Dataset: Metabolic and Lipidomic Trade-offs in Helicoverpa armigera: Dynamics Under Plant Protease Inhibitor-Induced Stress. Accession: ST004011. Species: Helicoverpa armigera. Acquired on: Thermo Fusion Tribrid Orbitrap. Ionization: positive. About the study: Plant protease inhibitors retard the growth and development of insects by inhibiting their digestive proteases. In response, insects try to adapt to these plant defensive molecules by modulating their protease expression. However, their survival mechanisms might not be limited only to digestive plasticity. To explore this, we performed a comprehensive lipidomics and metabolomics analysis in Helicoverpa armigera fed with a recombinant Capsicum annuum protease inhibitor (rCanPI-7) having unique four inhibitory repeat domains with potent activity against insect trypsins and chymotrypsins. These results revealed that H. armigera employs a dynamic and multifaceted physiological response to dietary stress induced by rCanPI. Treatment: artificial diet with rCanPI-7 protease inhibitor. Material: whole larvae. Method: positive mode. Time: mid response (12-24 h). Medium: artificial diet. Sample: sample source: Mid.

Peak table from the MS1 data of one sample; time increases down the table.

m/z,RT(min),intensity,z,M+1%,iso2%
412.282,6.37,4.7e4,-,-,-
539.346,6.40,1.0e6,-,-,-
421.344,6.40,9.1e5,1,29,-
544.432,6.40,6.6e5,1,31,-
439.354,6.40,4.3e5,1,34,-
537.331,6.40,2.6e5,1,34,-
517.364,6.40,2.6e5,1,28,-
387.301,6.40,1.3e5,1,24,-
551.367,6.40,6.9e4,1,39,-
555.319,6.40,5.6e4,1,29,-
409.344,6.40,5.3e4,-,-,-
483.342,6.40,4.7e4,-,-,-
357.312,6.40,4.3e4,-,-,-
381.312,6.40,4.2e4,-,-,-
403.333,6.40,4.2e4,-,-,-
543.412,6.43,2.0e5,1,31,-
637.519,6.43,4.2e4,-,-,-
541.353,6.43,4.2e4,-,-,-
431.381,6.46,3.4e5,1,21,-
455.331,6.46,1.7e5,-,-,-
430.361,6.46,1.7e5,1,24,-
518.311,6.46,1.2e5,1,27,-
424.280,6.46,1.1e5,1,41,-
429.402,6.46,8.7e4,1,30,-
852.531,6.46,6.4e4,-,-,-
362.300,6.46,6.4e4,-,-,-
266.171,6.46,6.1e4,-,-,-
646.513,6.46,6.0e4,2,83,-
340.391,6.46,5.5e4,-,-,-
352.895,6.46,5.4e4,-,-,-
339.302,6.46,4.9e4,-,-,-
395.274,6.46,4.8e4,-,-,-
980.638,6.46,4.8e4,-,-,-
409.290,6.49,1.8e5,1,23,-
381.167,6.49,1.7e5,-,-,-
362.924,6.49,1.0e5,-,-,-
453.327,6.49,8.7e4,1,28,-
424.894,6.49,6.3e4,-,-,-
367.279,6.49,5.8e4,-,-,-
492.881,6.49,4.6e4,-,-,-
